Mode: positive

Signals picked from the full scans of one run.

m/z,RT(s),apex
277.124,50,3.4e3
261.057,50,2.3e4
162.529,50,1.4e4
313.047,50,1.3e4
346.018,50,8.9e3
210.018,50,6.2e3
218.151,50,6.2e3
196.987,50,6.1e3
171.535,50,2.1e4
192.008,50,7.7e3
405.057,51,3.8e3
464.096,51,9.9e3
283.024,51,1.1e4
118.065,51,9.8e3
317.997,51,7.9e3
250.054,51,4.4e3
204.061,52,1.2e4
121.064,52,8.7e3
401.101,52,7.3e3
220.026,52,5.4e3
349.987,52,4.5e3
255.945,52,3.5e3
249.155,53,5.0e3
249.149,53,5.0e3
360.021,54,7.7e3
324.077,54,5.5e3
279.096,54,6.7e3
322.075,54,1.0e4
203.025,55,1.4e4
344.057,55,1.2e4
205.997,55,6.5e3
187.049,55,5.1e3
232.540,55,4.9e3
382.964,55,4.5e3
304.064,55,4.5e3
207.017,55,4.1e3
173.029,55,1.7e4
389.042,55,8.0e3
331.000,55,7.7e3
143.002,55,7.4e3
189.521,55,7.0e3
464.071,55,6.3e3
345.016,55,4.1e3
124.991,55,3.9e3
416.092,55,3.9e3
184.027,55,3.8e3
233.043,55,3.4e3
132.102,55,2.1e4
86.096,55,2.0e4
202.038,55,8.4e3
180.515,55,6.7e3
351.094,55,4.7e3
274.093,55,4.5e3
205.063,56,1.0e4
272.956,56,9.1e3
249.149,56,4.8e3
218.151,57,6.9e3
257.975,57,4.5e3
220.026,57,4.1e3
118.122,58,4.5e3
218.974,58,3.6e3
130.030,58,4.8e3
318.019,60,3.9e3
470.185,60,1.1e4
234.062,60,8.9e3
399.109,60,8.4e3
300.005,60,7.2e3
454.218,60,4.3e3
360.179,60,3.9e3
251.052,60,3.7e3
323.127,60,3.4e3
301.143,60,1.8e4
432.235,60,1.6e4
347.148,60,1.5e4
319.151,60,1.4e4
200.077,60,7.1e3
364.138,60,6.1e3
275.090,60,6.0e3
385.096,60,5.0e3
268.016,60,4.8e3
232.026,60,4.0e3
403.104,60,3.7e3
229.087,60,3.4e3
286.026,61,4.0e3
198.939,61,2.0e4
273.955,61,1.8e4
77.037,61,1.6e4
350.833,61,1.2e4
197.172,61,1.1e4
259.989,61,7.6e3
91.051,61,6.9e3
101.950,61,4.9e3
359.042,62,3.6e3
129.978,62,3.4e3
174.148,63,4.4e3
339.079,63,1.2e4
202.179,63,5.0e3
236.999,63,3.4e3
165.047,64,7.0e3
255.945,64,6.5e3
428.175,64,3.3e3
231.907,64,4.3e3
220.023,65,5.0e3
218.974,65,4.2e3
130.015,66,3.5e3
189.007,66,1.3e4
158.961,67,7.3e3
271.151,68,8.6e3
154.990,68,5.9e3
220.020,68,5.0e3
215.092,69,7.0e3
272.933,69,4.1e3
129.979,69,3.7e3
239.966,69,3.4e3
231.907,69,5.0e3
311.124,69,3.7e3
175.047,70,4.4e3
485.194,71,4.0e3
273.955,71,1.2e4
236.999,71,3.9e3
184.002,71,5.0e3
111.010,72,4.9e3
239.966,73,3.9e3
220.020,73,5.4e3
231.907,73,4.8e3
218.977,74,4.6e3
182.984,74,3.8e3
273.951,74,1.1e4
220.023,74,6.0e3
136.061,75,1.7e4
290.086,75,1.0e4
153.065,75,4.2e3
176.553,75,4.2e3
218.148,76,1.2e4
137.970,76,3.3e3
218.151,76,1.1e4
185.022,76,5.0e3
185.113,77,5.0e3
274.965,77,3.3e3
348.069,77,7.6e3
222.644,77,3.4e3
218.974,78,4.3e3
279.089,78,5.4e3
185.114,79,4.9e3
272.936,79,4.9e3
145.005,79,3.7e3
257.979,79,6.3e3
255.010,79,3.5e3
279.910,80,3.7e3
255.006,80,3.5e3
159.968,80,9.5e3
154.992,82,5.1e3
195.965,82,4.9e3
218.974,82,4.5e3
274.965,82,3.5e3
112.006,82,5.0e3
202.013,82,3.6e3
145.001,83,3.7e3
146.975,83,3.3e3
272.933,84,4.8e3
272.936,84,4.8e3
322.053,87,7.6e3
308.045,87,9.6e3
153.058,87,6.7e3
293.073,87,3.8e3
236.999,87,3.6e3
135.029,87,5.8e3
284.099,88,1.8e4
279.092,88,5.8e3
482.997,88,3.3e3
371.050,88,9.8e3
229.152,88,7.6e3
193.003,88,6.1e3
337.062,88,3.5e3
220.999,88,2.1e4
574.159,88,1.1e4
269.086,88,5.5e3
370.029,88,4.6e3
237.986,88,3.9e3
368.049,88,3.9e3
119.034,89,8.2e3
154.021,89,4.9e3
412.076,89,4.6e3
388.041,89,4.0e3
159.027,89,1.5e4
309.043,89,6.4e3
272.936,90,4.6e3
274.965,90,3.5e3
236.995,91,3.8e3
357.076,91,3.5e3
88.951,91,2.5e4
141.000,91,2.1e4
198.938,91,1.7e4
77.037,91,1.6e4
285.101,91,1.6e4
273.955,91,1.3e4
88.020,91,1.3e4
100.110,91,1.2e4
163.026,91,1.2e4
220.873,91,1.0e4
231.907,91,9.8e3
259.986,91,6.3e3
368.844,91,5.8e3
101.950,91,5.3e3
428.004,91,4.1e3
129.978,92,4.2e3
241.976,92,3.7e3
307.905,92,3.3e3
273.951,92,1.2e4
255.942,93,8.2e3
220.166,93,3.4e3
218.151,94,9.9e3
185.114,94,4.9e3
273.951,95,1.1e4
257.975,95,6.3e3
255.010,95,3.3e3
272.933,97,4.9e3
279.910,97,3.6e3
177.955,98,8.4e3
325.916,98,3.5e3
279.089,98,5.4e3
257.979,99,6.4e3
176.557,99,3.7e3
195.960,100,5.2e3
145.000,100,3.6e3
289.927,100,3.5e3
218.974,102,4.7e3
279.910,102,3.4e3
128.019,102,2.4e4
146.975,102,3.3e3
160.987,103,1.4e4
218.151,103,9.9e3
187.056,103,5.7e3
274.965,103,3.7e3
218.977,103,4.2e3
203.034,104,8.8e3
220.023,104,7.5e3
162.006,104,4.7e3
145.000,104,3.9e3
273.955,104,1.3e4
118.122,104,9.4e3
79.018,104,7.7e3
195.960,104,4.6e3
290.945,105,8.3e3
257.975,105,6.9e3
334.024,105,4.2e3
241.979,105,3.3e3
112.050,106,5.3e3
334.029,106,4.8e3
129.979,106,4.2e3
293.073,106,7.6e3
134.117,106,1.2e4
130.016,106,4.0e3
275.073,107,7.6e3
272.936,107,4.6e3
195.965,107,4.3e3
112.006,107,3.8e3
350.658,108,3.6e3
334.522,109,3.8e3
285.667,109,9.7e3
185.022,109,6.4e3
257.979,109,6.1e3
304.641,109,4.3e3
316.693,109,3.7e3
570.322,109,3.6e3
206.633,109,3.5e3
417.205,109,1.3e4
412.252,109,1.1e4
236.995,110,3.8e3
145.001,110,3.5e3
167.012,111,9.3e3
323.182,111,4.5e3
370.137,111,6.8e3
309.666,111,4.2e3
195.965,112,3.8e3
630.084,112,1.5e4
320.657,112,6.5e3
263.354,112,6.2e3
355.538,112,5.5e3
487.750,112,3.4e3
327.060,112,2.1e4
653.107,112,1.9e4
136.061,112,1.6e4
338.045,112,9.1e3
413.200,112,8.8e3
388.006,112,7.7e3
334.521,112,7.6e3
668.027,112,5.9e3
330.061,112,5.3e3
268.103,112,3.3e3
556.002,113,8.9e3
153.040,113,6.6e3
518.057,113,6.1e3
363.033,113,5.0e3
324.058,113,4.6e3
347.045,113,4.2e3
383.009,113,3.4e3
124.086,113,3.4e3
550.115,113,9.3e3
335.058,113,7.3e3
294.536,113,4.9e3
396.004,113,3.5e3
669.106,113,2.5e4
738.368,113,1.6e4
479.578,113,1.1e4
358.700,113,8.6e3
498.553,113,7.9e3
707.051,113,5.7e3
391.672,113,4.9e3
716.390,114,1.8e4
263.068,114,1.1e4
310.174,114,6.3e3
493.290,114,3.5e3
504.279,114,3.3e3
302.002,114,1.1e4
279.092,114,7.2e3
210.050,114,4.7e3
119.072,114,1.8e4
131.049,114,1.6e4
267.029,114,1.5e4
93.069,114,1.5e4
77.038,114,1.3e4
204.032,114,1.2e4
188.068,114,1.0e4
333.990,114,1.0e4
654.094,114,1.0e4
572.136,114,9.7e3
120.871,114,8.8e3
234.059,114,8.4e3
453.063,114,6.8e3
117.056,114,6.1e3
245.058,114,6.0e3
534.190,114,4.2e3
107.049,114,4.2e3
351.998,114,3.4e3
246.206,114,2.3e4
391.091,114,5.4e3
272.017,114,4.1e3
627.357,115,4.5e3
486.284,115,4.1e3
363.551,115,4.1e3
439.598,115,3.8e3
589.135,115,7.1e3
314.183,115,6.5e3
573.142,115,5.7e3
649.339,115,4.1e3
306.051,116,7.8e3
479.291,116,5.7e3
314.050,116,3.8e3
367.149,116,2.2e4
336.070,116,1.5e4
272.173,116,4.9e3
617.200,116,4.7e3
357.247,116,3.6e3
472.281,116,7.7e3
244.162,116,5.8e3
440.089,116,5.8e3
329.203,116,3.3e3
468.068,116,3.3e3
483.272,117,8.6e3
304.163,117,3.8e3
491.267,117,3.7e3
220.023,117,3.5e3
467.056,117,3.3e3
216.194,117,9.4e3
285.169,117,6.3e3
593.297,117,5.1e3
458.728,117,3.6e3
360.200,117,3.5e3
364.706,117,7.0e3
386.688,117,5.3e3
401.209,117,3.6e3
342.165,118,1.7e4
489.234,118,6.7e3
240.102,118,6.6e3
412.249,118,4.6e3
343.164,118,4.4e3
250.093,118,1.5e4
335.513,118,1.1e4
263.596,118,1.1e4
306.542,118,6.5e3
295.164,118,4.8e3
574.129,118,1.5e4
346.965,118,5.2e3
552.735,118,4.6e3
348.165,118,4.1e3
347.211,118,4.0e3
502.769,119,7.9e3
305.083,119,6.9e3
328.696,119,5.3e3
408.221,119,2.2e4
377.142,119,1.1e4
498.228,119,9.7e3
430.204,119,7.9e3
520.209,119,7.0e3
427.195,119,6.9e3
350.703,119,6.8e3
465.703,119,6.7e3
337.812,119,6.2e3
419.215,119,5.2e3
